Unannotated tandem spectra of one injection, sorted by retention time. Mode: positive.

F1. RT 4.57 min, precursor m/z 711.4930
351.139 1
358.273 1
403.221 2
421.116 2
436.126 2
454.328 2
471.362 2
518.159 2
566.433 2
573.345 2
581.396 2
693.154 2
693.482 4
693.511 8
694.482 8
695.476 2
695.500 1
711.503 100

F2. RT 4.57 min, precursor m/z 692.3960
89.062 15
111.044 13
125.059 14
133.087 70
155.067 10
175.098 10
177.111 40
199.096 11
221.140 10
243.121 11
261.133 15
287.148 10
305.159 18
349.188 10
437.239 9
675.387 100
676.384 23
692.391 11

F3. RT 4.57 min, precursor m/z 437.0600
115.059 14
160.994 26
171.124 13
179.113 13
184.099 16
204.983 87
207.067 100
221.104 16
226.187 14
237.046 14
255.144 12
263.106 12
265.108 34
337.167 16
338.110 29
356.115 15
394.189 13
419.255 26

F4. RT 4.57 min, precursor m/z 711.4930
114.098 40
341.283 21
398.173 20
424.110 46
425.094 21
445.113 18
453.355 18
454.329 39
517.150 18
523.178 23
566.413 18
581.395 59
626.064 21
675.259 21
693.496 93
694.486 100
695.503 44
699.560 17

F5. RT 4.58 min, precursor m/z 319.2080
109.076 18
112.107 9
112.112 40
114.092 12
137.072 100
139.052 12
148.115 28
169.071 12
191.117 10
203.057 9
219.148 32
219.156 49
220.145 43
221.126 18
236.998 13
238.163 10
261.093 16
301.191 15

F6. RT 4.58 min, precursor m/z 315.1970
77.053 29
99.014 14
114.089 100
114.096 89
115.092 23
151.044 12
163.045 15
168.140 19
185.101 20
199.114 11
215.091 17
216.105 21
221.067 14
233.102 17
234.107 16
246.096 11
255.161 46
297.141 13

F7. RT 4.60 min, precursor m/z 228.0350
77.038 12
105.033 64
105.044 13
106.039 8
122.028 9
124.039 13
127.056 9
129.070 5
154.064 12
155.051 6
155.927 11
156.083 6
182.062 100
183.040 5
183.062 7
183.073 8
184.084 7
211.062 6

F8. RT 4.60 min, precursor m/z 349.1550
109.104 40
116.031 65
121.069 84
132.053 38
149.021 39
203.054 33
204.986 45
207.064 48
222.161 49
227.170 33
244.135 38
268.103 96
285.179 35
291.118 52
293.147 55
305.168 56
332.222 48
349.159 100

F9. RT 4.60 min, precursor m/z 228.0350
77.040 18
105.035 77
119.070 7
124.043 24
127.054 14
130.065 10
145.079 7
147.990 8
154.062 8
154.073 7
155.078 9
166.066 7
182.061 100
182.069 44
183.044 14
183.068 19
184.074 15
210.064 12

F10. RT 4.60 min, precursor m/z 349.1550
117.064 37
117.075 59
121.061 42
149.023 78
173.095 42
191.105 37
205.081 100
205.089 77
222.102 95
250.151 49
265.166 40
268.077 39
268.203 48
291.124 87
292.124 39
331.017 50
331.195 40
331.250 39

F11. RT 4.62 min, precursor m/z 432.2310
108.046 9
112.115 4
126.056 30
144.066 4
149.022 6
190.126 6
208.135 38
209.135 5
226.148 7
244.158 9
396.241 57
396.257 11
397.244 16
414.248 100
414.263 43
415.249 11
415.265 8
432.232 10

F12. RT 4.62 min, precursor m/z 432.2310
108.046 15
108.083 6
112.116 3
126.055 23
126.064 5
135.095 5
144.064 3
171.103 11
190.124 9
208.132 43
226.144 6
244.160 9
315.144 4
396.240 54
397.238 12
414.250 100
415.252 23
432.226 4

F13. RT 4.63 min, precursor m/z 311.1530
112.112 5
117.076 4
121.025 5
126.129 4
130.999 4
144.063 5
149.028 18
150.034 8
154.983 4
185.074 5
186.098 9
212.129 5
212.140 6
229.113 9
230.083 100
230.123 19
276.203 4
311.155 4

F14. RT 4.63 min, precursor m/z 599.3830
114.094 24
224.129 28
228.159 63
318.128 53
318.140 38
337.214 26
341.248 100
355.231 28
454.322 40
454.341 41
455.334 36
468.317 54
563.399 22
581.385 47
581.405 82
582.253 23
582.388 39
582.407 33

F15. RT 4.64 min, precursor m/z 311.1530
93.074 5
112.113 5
112.119 4
113.071 4
130.970 6
149.022 7
149.032 10
150.028 4
167.082 7
169.091 5
182.108 6
185.081 5
212.069 5
229.102 12
230.083 100
230.118 13
254.174 6
269.135 4

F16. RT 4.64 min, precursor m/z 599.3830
114.094 30
210.149 30
228.160 44
318.133 46
318.142 18
341.248 88
355.224 67
355.241 24
356.233 19
358.267 44
358.294 22
450.302 18
454.332 100
455.337 38
468.306 34
581.397 90
582.413 26
582.442 32

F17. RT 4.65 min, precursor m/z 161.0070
77.041 8
89.039 6
89.048 4
91.056 5
105.031 3
105.070 15
115.055 100
116.044 5
116.058 10
117.070 5
118.063 5
143.047 9
143.055 5
146.081 5

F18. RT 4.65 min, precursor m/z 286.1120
100.111 5
115.008 4
141.060 3
159.044 58
160.994 9
168.081 4
169.141 3
185.072 5
186.076 8
187.041 100
187.050 27
188.043 10
205.096 4
205.135 12
207.067 4
240.100 4
240.117 6
241.105 4

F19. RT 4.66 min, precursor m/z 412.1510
127.075 5
149.024 4
161.034 4
169.090 3
207.070 4
212.078 3
220.075 3
222.095 13
223.099 3
238.085 5
248.075 5
281.090 3
312.092 10
330.100 100
331.105 9

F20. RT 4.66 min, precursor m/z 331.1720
98.098 9
100.121 10
108.045 14
112.113 7
123.055 18
149.038 20
150.022 60
186.088 5
205.133 100
205.144 37
206.119 5
206.146 10
232.134 7
249.124 19
249.133 8
250.131 6
259.156 22
287.207 5

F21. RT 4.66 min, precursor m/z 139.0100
65.041 67
79.060 11
93.024 5
93.034 41
93.042 11
94.033 7
121.030 100

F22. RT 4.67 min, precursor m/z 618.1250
143.988 13
158.006 9
188.016 15
203.948 7
207.066 7
220.952 8
233.964 25
234.001 9
234.966 7
247.975 21
252.006 12
252.018 12
261.994 100
263.000 8
265.108 10
278.994 10
292.004 23
336.029 22

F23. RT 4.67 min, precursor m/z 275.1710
91.059 11
92.064 11
93.073 12
105.071 100
105.078 38
107.053 18
119.087 35
123.017 9
131.084 12
133.109 32
143.083 10
147.120 52
150.065 10
160.128 11
168.084 42
175.088 10
194.168 20
234.109 12

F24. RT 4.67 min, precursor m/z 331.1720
108.044 11
112.121 15
123.056 33
131.007 6
149.025 7
149.036 21
150.017 18
150.025 14
165.103 6
167.049 12
205.134 100
206.140 9
249.129 22
250.151 9
259.149 14
259.161 15
291.122 16
331.174 44

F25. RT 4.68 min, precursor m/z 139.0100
56.968 10
65.041 73
66.045 4
77.035 3
80.057 3
80.950 9
80.972 5
93.033 38
93.041 7
94.037 9
113.039 5
115.053 4
121.030 100

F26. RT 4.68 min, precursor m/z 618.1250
143.992 7
158.008 17
188.014 19
207.072 20
233.961 23
234.966 8
247.973 12
247.982 10
252.007 20
261.993 100
262.996 16
265.100 13
278.996 24
292.010 26
295.066 13
336.027 24
520.341 8
601.209 8

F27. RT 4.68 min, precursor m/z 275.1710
91.054 28
95.084 16
103.053 18
105.071 100
107.090 22
117.072 17
119.085 44
131.083 21
133.100 23
147.118 37
167.072 18
168.081 74
168.093 27
173.069 17
174.127 18
175.089 20
239.138 31
258.130 21

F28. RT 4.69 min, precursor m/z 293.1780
93.070 25
105.066 28
107.051 37
109.065 22
115.021 75
117.072 36
121.061 24
121.112 21
124.028 33
131.084 40
135.083 26
145.015 25
149.023 23
149.098 37
159.083 24
160.010 100
189.001 25
257.195 25

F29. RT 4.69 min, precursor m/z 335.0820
95.084 6
105.032 7
112.114 6
142.125 7
157.116 8
162.139 8
163.080 7
166.044 6
190.012 13
208.060 9
215.047 27
215.057 100
219.104 15
225.164 9
235.144 8
253.155 8
289.246 7
318.089 10

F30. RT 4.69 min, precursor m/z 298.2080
70.070 15
82.068 17
107.088 22
109.103 16
112.111 79
121.067 14
135.124 14
149.025 45
162.132 16
180.132 12
180.143 66
198.152 100
216.119 19
216.158 26
217.097 13
224.070 13
255.184 50
255.196 17

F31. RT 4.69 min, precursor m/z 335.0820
81.042 11
110.104 7
120.101 13
134.058 6
134.097 8
136.082 7
143.035 6
149.027 7
161.099 15
179.093 6
181.096 8
215.052 100
215.065 28
218.076 8
219.104 10
253.158 23
254.138 6
254.156 8

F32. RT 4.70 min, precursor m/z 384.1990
81.073 10
99.006 10
110.068 14
114.092 30
132.981 13
135.047 25
156.037 9
157.049 12
179.033 100
182.160 11
196.170 13
204.988 11
229.068 49
269.103 11
269.113 12
286.068 9
309.197 21
366.229 14

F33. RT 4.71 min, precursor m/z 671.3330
191.006 30
248.103 37
265.108 40
305.103 100
324.187 23
329.237 42
330.156 42
348.156 30
390.140 27
390.202 59
394.127 32
415.190 30
428.159 23
450.199 33
451.782 23
576.730 24
645.250 23
661.567 34

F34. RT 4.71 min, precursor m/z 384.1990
98.095 14
114.090 21
131.088 12
135.043 27
136.079 12
157.052 20
179.035 100
228.160 14
229.070 29
247.093 15
251.088 11
266.192 11
269.116 19
302.126 12
302.138 27
309.204 20
349.172 12
366.247 11

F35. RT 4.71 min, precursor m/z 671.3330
133.098 54
207.115 69
257.075 54
273.136 52
278.199 55
290.072 59
305.098 59
306.100 54
348.081 65
357.096 64
389.124 100
429.157 64
454.342 99
536.208 54
566.489 55
608.274 68
653.327 58
654.285 91

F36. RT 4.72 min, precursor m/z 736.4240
87.042 6
89.060 9
133.087 53
155.070 15
173.083 6
177.115 14
239.155 6
287.151 8
305.167 6
393.233 5
437.236 8
525.300 5
622.805 5
631.365 5
719.408 100
719.436 20
720.409 23
720.434 12

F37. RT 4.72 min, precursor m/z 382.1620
83.087 28
100.114 100
100.121 31
140.121 16
148.967 23
149.024 52
149.031 17
150.028 43
220.951 69
236.070 17
240.174 24
264.167 19
300.100 18
300.155 17
307.183 22
323.155 19
324.141 14
365.284 19

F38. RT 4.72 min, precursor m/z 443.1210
123.011 9
132.014 38
132.021 10
141.020 5
149.026 12
161.038 97
170.042 100
171.045 6
199.059 20
199.069 14
204.981 15
206.024 89
207.067 6
235.045 58
244.050 18
252.112 5
263.023 13
273.068 10

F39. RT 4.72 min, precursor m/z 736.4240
89.059 15
89.064 7
99.042 5
131.071 7
133.087 32
155.073 11
156.077 6
177.110 9
199.107 6
217.106 7
221.142 12
230.166 5
243.120 5
305.162 11
510.213 11
719.409 100
720.415 22
736.430 21

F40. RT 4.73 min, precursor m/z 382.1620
100.112 96
100.119 28
114.090 20
130.982 38
139.039 31
149.020 75
149.030 54
150.031 100
190.062 23
220.951 22
220.961 84
235.007 34
236.110 24
269.698 21
279.134 21
300.122 66
300.135 30
301.113 21

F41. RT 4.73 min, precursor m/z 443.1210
121.024 4
123.009 10
132.014 38
149.022 4
149.031 4
161.037 100
168.001 4
170.040 80
170.050 15
171.051 6
199.062 19
204.982 11
206.023 64
229.079 5
235.044 64
244.049 15
263.024 16
273.066 8

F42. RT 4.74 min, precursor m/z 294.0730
115.021 92
124.027 69
128.068 17
145.015 100
146.010 14
146.020 18
149.023 73
154.049 18
160.005 66
160.015 69
161.004 24
172.061 19
172.072 15
177.130 11
203.056 41
203.070 15
212.115 15
276.200 53

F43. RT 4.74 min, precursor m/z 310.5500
81.074 13
91.056 16
121.032 14
148.966 19
149.024 100
176.959 11
176.966 21
176.975 12
186.043 16
192.159 12
207.065 14
207.083 9
210.154 9
220.960 11
228.104 63
229.099 36
270.052 12
293.223 10

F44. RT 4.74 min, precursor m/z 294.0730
115.017 21
115.023 26
121.029 16
145.013 45
149.022 23
154.052 33
160.006 90
160.016 45
161.011 20
172.060 56
189.006 19
205.178 23
212.073 17
219.076 16
221.081 18
248.210 19
254.135 19
276.201 100

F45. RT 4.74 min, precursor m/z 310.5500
111.068 14
129.064 15
130.979 15
148.962 15
149.021 58
149.028 100
150.028 14
169.090 19
171.127 17
212.074 19
220.961 20
221.115 19
228.097 60
228.108 32
229.106 46
270.156 13
275.213 27
293.228 26

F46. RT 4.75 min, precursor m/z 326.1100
93.994 3
154.066 6
156.080 3
200.072 97
201.072 6
226.053 50
227.058 5
244.061 100
245.064 7

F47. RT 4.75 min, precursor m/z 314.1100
77.044 4
89.040 3
91.054 5
93.069 6
114.090 6
117.031 6
117.038 7
121.065 39
122.070 5
145.029 100
146.032 17
177.056 70
178.060 4
232.145 3
245.155 3

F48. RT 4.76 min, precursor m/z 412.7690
93.077 7
114.093 100
150.061 8
155.133 16
182.152 10
209.166 8
210.152 16
212.178 6
213.197 6
227.172 15
227.183 16
244.205 14
268.216 16
277.232 8
308.959 8
324.242 7
337.131 7
340.261 7

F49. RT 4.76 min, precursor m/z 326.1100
83.085 4
156.081 3
198.056 4
200.073 100
201.077 10
226.052 39
226.063 14
244.062 91
245.058 5
245.097 4

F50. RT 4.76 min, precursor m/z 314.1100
91.057 6
93.072 5
112.118 3
117.032 12
121.065 44
122.068 3
145.029 100
149.060 4
163.042 4
177.055 56
178.060 4
178.068 5

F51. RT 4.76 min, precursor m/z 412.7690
112.111 7
112.119 10
114.092 100
115.079 11
126.109 8
148.132 12
155.131 14
196.171 8
209.168 17
212.176 8
213.197 10
220.187 21
226.200 14
268.216 11
268.724 8
323.234 18
326.282 12
340.259 9

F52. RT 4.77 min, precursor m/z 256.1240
70.029 6
71.018 8
83.086 12
98.024 100
99.030 13
114.058 7
115.059 9
116.033 26
135.054 6
143.096 11
147.118 12
156.991 9
157.079 14
167.091 7
171.060 7
192.074 7
196.064 7
196.142 8

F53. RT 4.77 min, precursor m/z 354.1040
112.108 7
121.105 6
152.072 11
206.133 5
212.070 10
218.983 6
226.090 8
241.176 10
246.150 6
251.150 10
254.086 47
254.129 9
272.091 100
272.130 22
273.132 10
273.145 6
278.074 7
286.119 12

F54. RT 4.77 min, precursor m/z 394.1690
70.066 100
112.089 52
112.112 17
114.092 20
179.037 15
207.066 15
229.053 13
261.138 14
275.112 13
294.105 11
294.125 13
295.054 12
295.125 20
312.128 23
315.193 12
354.137 41
377.159 12
377.237 11

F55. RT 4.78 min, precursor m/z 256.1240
70.030 14
80.014 6
83.086 6
91.059 7
98.024 100
98.103 6
99.011 5
100.040 14
109.102 7
130.069 5
131.088 7
147.085 7
175.049 5
182.065 5
197.048 6
205.047 10
211.069 9
213.122 11

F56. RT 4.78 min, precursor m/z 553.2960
114.102 81
163.044 80
171.124 80
224.132 79
255.123 53
273.135 72
298.218 70
337.391 100
338.209 60
361.201 60
373.710 74
425.186 54
428.234 59
432.282 93
466.184 53
478.207 63
504.351 77
524.270 88

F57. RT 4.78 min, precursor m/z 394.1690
70.063 38
70.067 100
71.069 8
112.085 20
112.110 16
151.077 8
167.043 16
177.081 10
179.028 10
189.069 10
192.136 8
195.103 9
215.069 9
281.103 14
293.100 8
312.122 17
350.143 9
354.133 60

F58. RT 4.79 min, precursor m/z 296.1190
123.088 4
144.051 4
170.099 5
214.088 100
215.091 13

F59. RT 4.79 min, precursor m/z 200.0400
91.059 4
103.052 8
103.060 10
115.054 3
127.054 6
128.061 9
129.067 4
154.065 100
154.075 19
155.059 4
155.072 17
156.081 55
156.089 22
157.091 7
172.076 25
182.071 3
184.114 10
185.124 5

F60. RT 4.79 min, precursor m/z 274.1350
70.028 6
83.082 6
83.088 11
88.042 5
91.052 6
98.024 100
99.028 5
105.070 9
116.032 18
116.039 19
117.042 9
134.055 5
145.106 5
146.103 8
173.098 4
175.093 7
175.122 9
180.106 15

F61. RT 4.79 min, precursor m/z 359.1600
89.058 46
89.065 24
112.113 32
121.065 28
133.086 65
149.022 25
217.091 24
218.100 53
230.084 64
233.069 100
240.115 25
277.094 32
277.153 38
278.169 22
285.127 23
337.168 66
337.182 27
359.157 38

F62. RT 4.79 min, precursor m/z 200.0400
78.035 9
104.049 11
117.073 17
127.061 8
128.061 9
129.072 14
154.066 100
155.057 9
155.072 39
156.079 36
156.088 32
157.079 10
157.093 18
172.078 23
184.106 12
184.115 15
184.124 6
185.123 22

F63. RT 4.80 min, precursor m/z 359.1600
89.063 100
112.112 35
121.069 33
133.088 45
183.087 21
189.050 38
196.085 41
218.100 38
230.084 55
233.079 48
240.117 30
259.138 23
262.126 34
277.106 26
278.144 37
315.159 42
337.166 50
337.182 50

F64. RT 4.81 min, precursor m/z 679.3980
87.046 10
89.061 100
90.067 9
117.096 9
131.069 8
133.084 73
133.091 85
134.086 9
175.097 14
177.110 33
177.120 28
223.160 8
265.168 14
287.698 9
306.275 14
342.302 7
354.223 7
630.294 7

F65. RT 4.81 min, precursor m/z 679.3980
87.049 13
89.061 77
99.046 11
121.027 6
133.086 100
133.096 22
175.100 13
177.111 31
177.119 21
306.281 14
324.287 7
350.136 6
365.199 6
370.175 10
425.246 6
613.186 8
662.243 8
671.745 7

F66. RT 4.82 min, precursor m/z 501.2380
77.043 46
87.101 26
133.085 50
149.018 24
149.025 100
207.062 42
207.075 24
229.057 38
232.100 48
250.037 35
259.102 26
259.110 29
265.117 29
401.910 36
440.228 30
455.145 25
470.149 28
484.282 32

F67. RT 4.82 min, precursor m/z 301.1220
110.095 7
120.048 9
128.051 9
132.014 9
137.073 12
153.076 7
156.047 44
167.996 24
184.040 100
185.043 11
201.067 57
201.076 19
204.978 9
204.989 8
219.151 73
220.158 11
283.146 98
284.155 13

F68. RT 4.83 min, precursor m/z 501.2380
89.062 80
103.040 27
107.069 29
111.048 32
115.075 43
119.075 48
133.086 44
133.096 100
137.071 37
207.067 69
232.138 58
265.107 56
306.068 27
376.066 27
443.146 30
474.171 68
484.119 29
484.306 36

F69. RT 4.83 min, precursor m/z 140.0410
65.044 11
67.039 7
67.058 15
68.050 100
80.049 33
80.974 17
94.066 7
95.047 10
96.046 46
97.046 13
97.055 20
97.066 9
112.082 11
115.053 97
115.064 13
122.028 8
122.060 7
126.048 11

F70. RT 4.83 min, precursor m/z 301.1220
110.094 5
123.010 6
128.047 8
156.043 23
156.051 17
157.048 6
167.999 20
184.040 100
185.039 6
186.054 5
201.067 37
204.982 12
219.144 11
219.156 19
220.159 7
283.144 59
284.142 5
284.156 6

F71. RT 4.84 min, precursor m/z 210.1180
55.058 11
82.067 11
83.056 13
86.061 13
100.078 100
110.062 18
111.043 25
111.049 31
119.086 14
121.073 14
127.124 39
128.031 14
128.126 48
128.135 42
128.972 13
166.071 11
167.094 16
176.971 16

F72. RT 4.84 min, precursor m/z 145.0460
91.055 59
115.058 4
117.058 22
117.065 4
118.066 100
119.070 4
119.076 5

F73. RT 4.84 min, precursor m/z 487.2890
87.046 7
89.061 70
99.078 13
133.086 100
134.094 6
143.102 11
151.097 8
175.105 9
187.137 8
201.060 7
207.065 8
263.066 9
263.128 7
388.093 7
452.274 10
455.715 10
470.268 14
470.290 7

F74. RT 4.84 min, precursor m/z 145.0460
91.055 91
92.060 4
115.055 3
117.056 21
117.063 15
118.065 100
118.071 46
119.068 8

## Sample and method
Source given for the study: cover crops
Preparation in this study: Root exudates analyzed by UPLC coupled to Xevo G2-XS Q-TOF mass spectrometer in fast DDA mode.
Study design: Root exudates of about 19 cover crop species were profiled by untapped LC-MS/MS in data-dependent acquisition mode. Each species has about three replicates, alongside pooled QC and blank samples. The design supports comparing exudate profiles between species.
Material: root exudate
Data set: CoverCrop RootExudates LCMS/MS DDA
Keywords: cover crops
MassIVE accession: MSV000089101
